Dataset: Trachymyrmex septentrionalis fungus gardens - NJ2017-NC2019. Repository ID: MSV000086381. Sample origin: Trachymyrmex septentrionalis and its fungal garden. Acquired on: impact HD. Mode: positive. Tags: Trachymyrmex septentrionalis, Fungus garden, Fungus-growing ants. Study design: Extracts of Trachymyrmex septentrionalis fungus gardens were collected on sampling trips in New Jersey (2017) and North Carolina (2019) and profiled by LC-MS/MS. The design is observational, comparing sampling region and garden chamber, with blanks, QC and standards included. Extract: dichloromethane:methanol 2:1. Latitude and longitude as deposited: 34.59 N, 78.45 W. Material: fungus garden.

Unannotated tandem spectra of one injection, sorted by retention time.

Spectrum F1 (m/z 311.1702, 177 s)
93.0349	5
103.0203	5
120.0499	19
121.0324	7
123.0508	6
145.0748	5
147.0516	5
163.0153	5
164.9883	5
171.0904	4
195.0895	5
205.0680	5
223.1292	5
247.1180	4
249.0634	5
309.1205	9
309.1511	12
311.1700	100

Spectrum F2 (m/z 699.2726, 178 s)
215.0352	14
275.0648	7
338.1928	10
357.1814	7
387.1900	6
489.2316	34
501.2268	7
507.2372	45
517.2239	10
519.2379	100
520.2424	20
521.2420	6
535.2342	10
549.2486	8
563.2302	82
564.2313	22
697.2906	47
699.2716	12

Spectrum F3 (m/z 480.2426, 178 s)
83.0508	10
99.0127	14
111.0082	8
121.0692	14
135.0882	12
153.1024	14
163.0144	100
181.0991	25
195.1173	9
213.1286	38
245.0475	11
273.0453	17
275.0627	21
316.1655	13
348.1938	76
349.1978	37
478.2500	10
480.2488	20

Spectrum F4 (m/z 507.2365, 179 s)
327.1643	4
333.0677	30
334.0726	5
487.2145	7
489.2265	23
490.2282	6
505.2211	100
507.2373	40

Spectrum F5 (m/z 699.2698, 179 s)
357.1862	7
387.1908	6
399.1949	5
408.1618	5
489.2282	28
490.2294	5
507.2386	33
508.2357	9
519.2399	100
520.2405	26
521.2505	10
535.2374	11
549.2468	11
563.2288	76
564.2300	18
679.2817	6
697.2876	59
699.2791	25

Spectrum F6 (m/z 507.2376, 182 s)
141.0259	1
155.0056	1
157.0216	1
175.0342	2
197.1297	2
262.0924	1
327.1668	7
328.1701	1
333.0660	4
334.0729	1
355.1613	1
399.1919	3
400.1944	1
487.2081	1
489.2262	11
490.2298	3
505.2212	8
507.2376	100

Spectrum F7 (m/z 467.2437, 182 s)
68.9935	9
80.9970	8
96.9936	11
99.0102	16
112.9914	8
117.0234	9
145.0231	12
159.0035	8
163.0142	8
187.0364	15
201.0543	8
227.0372	8
229.0533	19
245.0491	36
247.0624	14
257.0504	12
275.0612	100
276.0654	10

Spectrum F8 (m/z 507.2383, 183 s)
137.0678	1
155.0057	1
157.0222	1
175.0349	1
197.1306	1
253.1269	1
287.0592	1
315.0564	1
327.1667	7
328.1682	1
333.0687	5
399.1913	4
487.2155	1
489.2264	12
490.2309	3
491.2255	1
505.2245	3
507.2378	100

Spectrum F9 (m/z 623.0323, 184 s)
289.9291	5
331.9433	9
351.9498	6
353.9454	4
393.9632	17
413.9703	10
415.9654	13
455.9822	17
457.9769	4
475.9898	18
477.9851	32
478.9833	4
540.0038	86
541.0084	9
558.0145	28
623.0323	100

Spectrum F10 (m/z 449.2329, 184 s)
99.0131	15
112.9912	11
121.0712	10
131.0062	13
158.0932	13
159.0015	9
173.0209	9
187.0358	10
245.0477	12
247.0628	13
257.0519	18
275.0593	46
287.0417	100
288.0441	24
298.1860	10
414.1383	9
446.2024	25
447.2122	90

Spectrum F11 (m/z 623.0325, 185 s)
125.9620	4
289.9300	6
331.9422	9
333.9399	4
351.9500	7
353.9458	4
393.9632	20
413.9706	12
415.9649	13
455.9821	16
457.9788	5
475.9903	20
477.9846	31
478.9839	4
540.0041	88
541.0064	9
558.0149	30
623.0316	100

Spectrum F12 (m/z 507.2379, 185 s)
141.0242	2
155.0063	1
157.0211	2
175.0339	2
197.1292	2
269.0481	1
315.0548	1
327.1668	13
328.1700	2
333.0700	4
355.1645	2
399.1927	6
400.1977	1
487.2155	1
489.2264	25
490.2315	6
505.2192	3
507.2380	100

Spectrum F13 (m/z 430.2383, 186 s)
81.0312	5
99.0117	3
102.0583	4
115.0076	15
123.0861	20
149.0705	3
159.0398	46
216.1037	100
217.1074	18
242.1189	9
430.2355	10

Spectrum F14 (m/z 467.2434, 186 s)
68.9954	12
80.9983	11
83.0505	22
96.9944	10
99.0107	44
112.9916	11
117.0237	20
131.0048	16
145.0235	12
187.0388	10
199.0396	10
227.0366	14
229.0530	24
245.0487	35
247.0661	33
257.0491	21
275.0616	100
276.0649	17

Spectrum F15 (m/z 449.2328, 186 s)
84.9915	4
99.0105	7
117.0241	7
173.0220	3
199.0388	3
229.0524	4
245.0487	5
247.0644	8
257.0510	4
275.0622	17
287.0414	100
288.0443	20
289.0477	3
303.0374	15
304.0402	4
327.1641	8
429.2021	5
447.2139	56

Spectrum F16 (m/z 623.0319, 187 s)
269.9216	5
289.9293	6
331.9437	10
351.9501	10
353.9467	5
373.9555	5
393.9639	20
395.9601	5
413.9698	15
415.9648	12
455.9821	17
457.9798	6
475.9897	20
477.9848	37
540.0035	96
541.0059	10
558.0140	33
623.0321	100

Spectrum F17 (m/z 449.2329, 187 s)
84.9936	7
95.0512	5
99.0117	11
155.0060	4
156.1120	4
271.0455	31
272.0481	7
273.0428	14
275.0630	8
287.0413	84
288.0485	16
289.0524	6
303.0377	80
304.0379	10
327.1666	13
429.2008	21
430.1999	5
447.2149	100

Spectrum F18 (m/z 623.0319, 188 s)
125.9623	4
269.9219	5
289.9294	6
331.9427	12
351.9500	9
353.9461	4
393.9624	20
395.9599	4
413.9695	13
415.9649	12
455.9808	17
457.9792	6
475.9892	21
477.9845	35
540.0037	89
541.0068	11
558.0146	28
623.0319	100

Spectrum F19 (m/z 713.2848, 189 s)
197.1262	4
365.1862	4
369.1821	6
403.1888	22
404.1870	7
415.1567	4
489.2296	9
490.2264	4
507.2389	27
508.2440	5
533.2178	6
561.1951	4
607.2605	8
608.2580	6
693.2636	4
695.2612	5
711.2742	44
713.2834	100

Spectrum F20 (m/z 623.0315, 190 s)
269.9207	4
289.9293	6
290.9142	4
331.9430	11
351.9502	8
353.9459	4
373.9548	4
393.9624	21
413.9699	13
415.9666	14
455.9827	19
457.9766	6
475.9895	21
477.9844	34
540.0036	91
541.0070	11
558.0133	30
623.0321	100

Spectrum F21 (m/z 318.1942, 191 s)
95.0516	7
121.0706	5
159.0508	7
161.0375	4
177.0682	4
184.0919	4
198.1050	13
199.1105	4
211.0903	4
221.1117	4
229.1011	5
254.1729	33
256.1878	5
300.1822	100
301.0899	4
301.1878	27
302.1901	7
318.1928	6

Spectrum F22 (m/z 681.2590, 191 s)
121.0317	9
257.0660	7
315.0961	6
325.1910	7
352.2088	8
366.2328	7
371.1609	8
381.1809	6
391.1994	6
399.1551	7
501.1972	6
517.3104	6
519.2414	11
622.0299	10
663.2637	6
678.2748	8
679.2417	15
681.2604	100

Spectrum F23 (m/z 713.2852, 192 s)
121.0343	4
231.1154	4
286.0838	4
369.1606	4
373.1879	6
389.1554	4
390.1877	4
401.1571	4
403.1863	10
489.2259	15
501.2056	4
507.2372	24
508.2360	5
693.2740	4
695.2782	10
710.3026	6
711.2760	25
713.2842	100

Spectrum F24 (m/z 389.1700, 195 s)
69.0311	6
128.9873	6
148.9994	11
158.0920	18
159.0012	100
179.1181	71
190.9630	6
197.1279	11
214.9970	81
215.9974	7
225.1281	19
229.0936	6
239.1446	11
253.1253	64
254.1303	7
373.2002	6
387.1638	12
387.1840	15

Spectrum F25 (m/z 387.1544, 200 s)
91.0213	3
97.0295	3
119.0558	3
120.0523	3
123.0882	3
136.0108	5
165.0652	3
173.0727	2
181.0574	2
181.0746	2
247.1177	2
269.1218	3
327.1290	3
371.1699	3
385.1322	3
385.2077	5
385.2832	4
387.1561	100

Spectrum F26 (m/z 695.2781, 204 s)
97.0328	4
139.0486	6
315.1562	5
349.1537	4
377.2179	4
385.1758	14
386.1781	6
397.1738	5
515.2014	5
531.2360	4
549.2515	11
550.2632	4
587.2286	4
622.0373	4
677.2638	8
692.2782	4
693.2668	10
695.2739	100

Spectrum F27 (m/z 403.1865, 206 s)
109.0311	5
133.0723	9
140.9581	8
143.0030	6
163.0518	7
173.0181	100
179.1164	12
207.0826	6
229.0124	66
230.0195	8
237.1437	7
245.0869	6
253.1264	25
259.0653	6
263.1012	7
313.1442	6
401.1662	7
401.2282	6

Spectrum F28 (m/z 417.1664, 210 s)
107.0524	3
109.0691	4
123.0533	3
125.0682	3
135.0861	3
147.0909	4
153.1009	4
159.0010	4
211.1109	7
215.0819	3
229.0142	23
281.1226	6
329.1451	3
371.1577	6
375.2062	3
401.2181	3
415.1979	7
417.1656	100

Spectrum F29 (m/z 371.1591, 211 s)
86.0608	14
95.0534	10
105.0376	10
128.0323	6
148.9963	17
149.0700	9
151.0093	8
167.0808	8
179.1176	11
187.0523	7
191.0898	6
196.9848	16
199.1635	9
220.9900	6
225.1267	8
253.1251	14
369.2156	8
371.1593	100

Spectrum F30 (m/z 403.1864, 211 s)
83.0499	1
95.0538	1
109.0741	1
128.9879	1
137.1037	1
140.9897	1
159.0007	7
159.0936	1
197.1308	3
229.0135	25
229.0920	1
230.0193	2
237.1376	1
297.1556	5
315.1650	2
357.1773	3
401.1734	10
403.1861	100

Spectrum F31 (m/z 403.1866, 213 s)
69.0317	1
83.0497	1
135.0551	1
143.0555	1
159.0006	12
197.1299	3
229.0133	26
229.0925	1
230.0204	1
247.0262	1
247.1050	1
267.1396	1
285.1525	4
357.1797	5
358.1859	1
385.1750	1
401.1712	16
403.1858	100

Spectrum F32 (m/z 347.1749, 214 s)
145.0741	12
159.0556	33
161.0345	28
169.0766	11
171.0564	15
173.0722	9
185.0729	10
187.0900	10
188.0614	6
201.0705	100
202.0725	13
213.0724	16
219.0829	10
227.0881	32
228.0922	7
265.1437	10
283.1552	12
329.1631	24

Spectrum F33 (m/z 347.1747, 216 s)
145.0751	12
159.0542	37
161.0349	25
169.0757	7
171.0574	6
172.0631	6
173.0711	11
185.0734	11
187.0898	13
201.0694	100
202.0740	11
213.0713	17
219.0822	8
227.0878	37
228.0919	9
265.1425	10
283.1552	9
329.1638	19

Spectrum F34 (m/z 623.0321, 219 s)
269.9217	4
289.9302	6
329.9455	4
331.9419	11
333.9392	4
351.9500	7
393.9635	21
395.9590	4
413.9699	13
415.9652	13
455.9818	17
457.9781	6
475.9892	19
477.9856	34
540.0040	89
541.0052	9
558.0142	28
623.0312	100

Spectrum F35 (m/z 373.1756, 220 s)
128.9862	7
145.0783	2
194.1695	2
195.1561	3
197.1311	8
198.9993	44
200.0023	3
225.1242	3
246.0110	2
247.9139	2
285.1476	3
290.2029	2
299.1100	2
304.1394	2
357.1903	3
371.1646	6
371.2010	3
373.1751	100

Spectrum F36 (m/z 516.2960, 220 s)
125.9930	42
147.0889	9
183.0949	7
187.1258	6
208.0436	100
209.0487	11
209.1151	6
213.1441	11
227.1244	7
227.1621	6
255.1963	7
319.2300	9
337.2414	49
338.2468	11
462.2620	46
463.2650	11
513.2740	6
513.3129	7

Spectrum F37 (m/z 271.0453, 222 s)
91.0190	1
119.0190	5
120.9982	1
145.0014	2
152.9923	15
153.9950	1
163.0148	2
171.0052	1
197.0382	1
225.0383	1
229.0302	1
243.0510	2
271.0452	100

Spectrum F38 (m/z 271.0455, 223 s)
91.0190	1
119.0188	5
120.0229	1
120.9984	2
145.0007	2
152.9922	16
153.9956	1
163.0141	1
171.0049	1
197.0385	1
225.0367	1
229.0305	1
243.0511	1
271.0451	100

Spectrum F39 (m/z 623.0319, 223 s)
289.9284	5
331.9424	9
351.9504	6
393.9623	17
395.9595	3
413.9710	11
415.9663	10
455.9811	15
457.9791	5
475.9898	15
477.9848	30
540.0038	78
541.0073	8
558.0146	25
623.0320	100

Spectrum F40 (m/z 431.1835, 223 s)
118.0554	13
121.0693	6
133.0738	5
143.0582	7
151.0868	4
157.0754	4
173.1084	5
184.0520	5
199.1241	4
240.1314	4
293.0904	5
311.1486	5
324.1855	4
371.1713	6
413.2713	4
428.2550	5
429.2296	8
431.1804	100

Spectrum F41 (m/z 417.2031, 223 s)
81.0319	2
125.0659	1
140.9887	1
143.0053	6
161.0728	1
173.1066	1
201.1041	1
207.0808	1
215.1250	2
297.1544	12
298.1575	3
315.1563	1
317.1573	1
357.1881	1
375.2042	2
415.2084	3
415.2464	4
417.2025	100

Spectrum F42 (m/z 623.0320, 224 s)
289.9293	7
331.9427	10
333.9380	4
351.9510	6
353.9458	4
373.9546	4
393.9627	18
413.9699	13
415.9660	13
455.9827	18
457.9789	5
475.9894	17
477.9843	36
478.9824	4
540.0040	83
541.0051	9
558.0142	28
623.0320	100

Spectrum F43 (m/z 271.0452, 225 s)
91.0180	1
119.0189	4
120.0235	1
120.9971	1
145.0015	2
152.9916	13
153.9992	1
163.0139	1
167.0102	1
169.0406	1
171.0654	1
187.0127	1
197.0410	1
225.0359	1
243.0479	1
271.0451	100

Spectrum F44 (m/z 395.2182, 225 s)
81.0344	23
82.0377	9
83.0493	27
84.0514	8
95.0508	32
97.0678	10
105.0225	8
109.0696	8
115.0078	23
128.9895	11
133.0208	54
137.1045	44
151.0335	9
155.1163	15
161.0193	100
175.0350	13
203.0334	42
393.2179	19

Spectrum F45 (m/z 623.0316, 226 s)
289.9295	5
331.9434	10
351.9495	7
353.9458	5
393.9637	18
413.9695	10
415.9660	9
455.9822	14
457.9772	5
475.9902	17
477.9854	30
540.0040	85
541.0067	9
558.0160	26
623.0316	100

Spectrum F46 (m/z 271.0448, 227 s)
119.0181	3
145.0013	2
145.0752	2
152.9938	15
153.9989	2
167.0091	9
243.0491	2
271.0453	100

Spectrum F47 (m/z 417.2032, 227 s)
121.0332	1
131.0577	1
133.0733	2
135.0514	1
143.0046	8
144.0075	1
149.0691	3
157.0769	2
173.0187	1
191.0853	2
297.1554	11
298.1619	2
313.1655	1
357.1714	1
402.2234	1
415.1862	2
415.2363	2
417.2018	100

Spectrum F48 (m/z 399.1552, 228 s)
105.0368	4
115.9289	4
117.0401	4
133.0706	5
135.0897	5
161.0715	5
173.1080	4
175.0845	4
178.0651	4
207.0807	4
331.1775	4
397.1426	10
397.2191	13
399.1549	100

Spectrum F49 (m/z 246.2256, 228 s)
67.0145	6
81.0332	8
83.0480	7
88.0406	11
102.0556	7
106.0540	16
107.0517	9
109.0664	6
121.0724	10
124.0563	11
145.0749	6
180.1529	12
202.1998	6
228.2144	19
244.1908	8
246.2255	100

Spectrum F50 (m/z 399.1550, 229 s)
93.0359	7
95.0521	5
145.0763	7
157.0724	7
193.0729	5
253.1284	5
281.1205	5
396.2257	7
397.2212	11
399.1557	100

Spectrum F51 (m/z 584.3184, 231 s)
86.0600	4
104.0739	25
105.0375	4
152.0305	3
184.0505	100
185.0526	7
239.0749	4
257.0550	4
312.1101	5
385.1736	7
424.2062	6
438.2163	4
541.3181	6
558.0139	15
581.3265	9
582.2650	4
582.3047	5
582.3771	5

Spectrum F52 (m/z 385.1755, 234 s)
100.0091	2
109.0323	3
135.0862	2
153.0284	3
159.0921	3
167.0849	2
168.9871	11
169.1056	2
171.0941	2
209.0605	3
210.0650	5
229.0162	2
239.1414	5
287.1368	2
295.1036	5
383.2047	4
383.2360	7
385.1742	100

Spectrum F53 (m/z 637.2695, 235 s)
147.0179	8
185.0563	5
385.1828	5
397.1778	5
517.2242	29
518.2175	7
634.2744	8
634.3596	5
634.4025	4
635.3107	5
635.3604	14
637.2682	100

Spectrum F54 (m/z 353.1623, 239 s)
107.0541	8
119.0566	9
121.0702	9
133.0728	10
135.0175	6
147.0896	6
157.0761	6
159.0910	11
171.0958	11
173.1108	6
185.1096	6
187.0867	9
199.1256	7
209.1091	7
259.1895	9
269.1757	11
351.2040	12
353.1621	100

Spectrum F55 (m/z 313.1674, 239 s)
131.0563	8
143.0580	4
145.0375	12
155.0585	3
157.0756	4
159.0552	100
160.0579	10
161.0703	3
169.0782	3
185.0746	13
195.0956	5
197.0730	3
211.0922	12
237.1060	4
251.1647	4
252.1345	17
267.1604	9
313.1674	35

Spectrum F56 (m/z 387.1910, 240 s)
105.0371	7
123.0849	5
133.0401	4
133.0735	8
135.0917	4
147.0902	6
159.0548	6
239.1292	4
249.0462	5
283.0810	5
287.1162	4
371.2090	4
379.0224	5
385.1755	32
387.1913	100

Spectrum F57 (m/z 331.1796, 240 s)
145.0378	15
157.0397	6
157.0756	7
159.0554	20
161.0712	8
163.0509	4
171.0565	20
185.0743	5
188.0616	8
189.0677	4
203.0859	100
204.0905	12
215.0875	15
227.1247	6
229.1036	9
267.1589	9
313.1690	9
331.1789	22

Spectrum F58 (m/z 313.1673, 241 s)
107.0538	10
129.0440	7
131.0562	14
133.0717	7
145.0367	12
145.0737	5
149.0668	6
155.0596	7
157.0766	10
159.0555	100
160.0593	12
185.0734	11
197.0737	6
211.0909	11
252.1352	15
267.1596	9
269.1743	7
313.1667	26

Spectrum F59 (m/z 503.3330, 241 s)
105.0374	15
109.0687	11
121.0719	13
133.0722	14
159.0941	11
161.1086	11
173.0720	9
173.1092	17
175.1238	12
187.1246	22
421.3032	17
455.3143	9
465.2965	12
467.3130	14
483.3053	23
485.3222	14
501.3119	100
503.3311	46

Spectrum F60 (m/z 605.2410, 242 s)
184.0506	4
201.0148	3
207.0829	3
231.0440	3
233.0994	3
336.2141	3
339.1667	8
459.2162	33
460.2184	11
461.2231	3
485.2007	17
585.2986	3
602.3337	4
602.3856	3
603.2919	4
603.3387	5
603.3856	5
605.2407	100

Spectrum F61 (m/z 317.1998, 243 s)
117.0384	5
131.0556	4
149.0693	5
157.0395	8
159.0551	4
171.0558	12
187.0538	100
188.0557	16
197.0753	5
199.0535	11
203.0893	4
209.1081	4
213.0709	20
214.0754	4
227.1244	6
253.1792	6
269.1392	6
315.1461	4

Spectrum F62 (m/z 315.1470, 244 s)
145.0379	5
149.0701	16
157.0403	8
159.0550	5
163.0876	6
171.0558	10
175.0878	4
187.0531	100
188.0559	15
197.1127	7
199.0533	15
211.1283	4
213.0710	23
227.1246	4
253.1791	8
269.1365	8
271.1911	6
315.1468	4

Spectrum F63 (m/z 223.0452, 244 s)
73.0073	6
81.0317	6
91.0216	6
150.9955	7
151.9984	7
169.0127	9
180.9595	5
188.9951	6
190.9797	74
191.9860	7
192.9870	4
196.9538	7
207.0124	99
208.0129	17
208.9914	100
209.9916	15
210.9892	5
214.9697	5

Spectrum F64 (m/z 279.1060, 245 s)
128.0346	5
145.0733	6
171.0116	5
173.0287	7
191.0799	5
201.0266	100
202.0276	12
219.0383	68
220.0417	4

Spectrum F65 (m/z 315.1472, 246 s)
123.0863	8
149.0691	20
155.0593	7
157.0397	10
159.0571	8
163.0873	8
171.0568	7
175.0887	8
185.1106	6
187.0540	100
188.0581	7
197.1107	8
199.0535	15
213.0719	18
215.1244	6
253.1774	11
269.1374	6
271.1919	10

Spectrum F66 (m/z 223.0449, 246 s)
91.0179	10
165.0627	10
190.9792	55
191.9794	17
195.0246	8
207.0104	55
208.0132	14
208.9920	100
209.9899	12

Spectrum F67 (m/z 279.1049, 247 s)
171.0108	4
173.0274	9
183.0114	4
201.0252	100
202.0285	9
219.0378	74
220.0386	7

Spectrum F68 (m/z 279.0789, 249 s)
79.0171	4
93.0352	7
105.0383	5
129.0411	7
132.9928	3
143.0599	3
147.0904	4
171.0119	4
173.0278	18
183.0096	4
201.0260	100
202.0279	10
219.0376	72
220.0413	13
279.0786	72

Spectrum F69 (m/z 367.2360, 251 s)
123.0508	6
133.0708	11
135.0892	7
137.0676	6
145.0736	6
147.0890	7
149.0766	5
163.0844	6
175.0898	5
199.1285	8
213.1062	6
218.0987	6
221.0958	9
231.1165	6
318.1973	13
365.1897	8
365.2216	11
367.2349	100

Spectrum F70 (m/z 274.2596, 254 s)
70.0268	5
85.0654	1
88.0408	8
93.0364	1
95.0539	1
102.0592	3
106.0541	12
107.0541	1
135.0536	1
162.0794	1
212.2190	2
215.0402	1
230.2285	2
256.2484	21
257.2474	3
274.2597	100

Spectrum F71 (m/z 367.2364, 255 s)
91.0190	8
121.0717	8
147.0893	5
163.0877	7
267.1460	6
365.1887	9
365.2170	10
367.2361	100

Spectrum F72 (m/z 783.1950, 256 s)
119.0181	10
147.0173	100
148.0211	11
177.0318	6
287.0393	5

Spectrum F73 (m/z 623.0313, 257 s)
269.9217	5
289.9302	6
329.9459	4
331.9427	10
351.9507	9
353.9466	4
393.9623	20
413.9691	12
415.9656	12
455.9823	15
457.9800	5
475.9898	19
477.9850	32
478.9860	4
540.0035	83
541.0051	10
558.0139	28
623.0317	100

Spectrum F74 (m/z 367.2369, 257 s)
107.0542	4
133.0726	4
151.0846	3
157.0771	3
195.0780	3
220.0909	3
243.1165	3
365.2193	7
367.2366	100
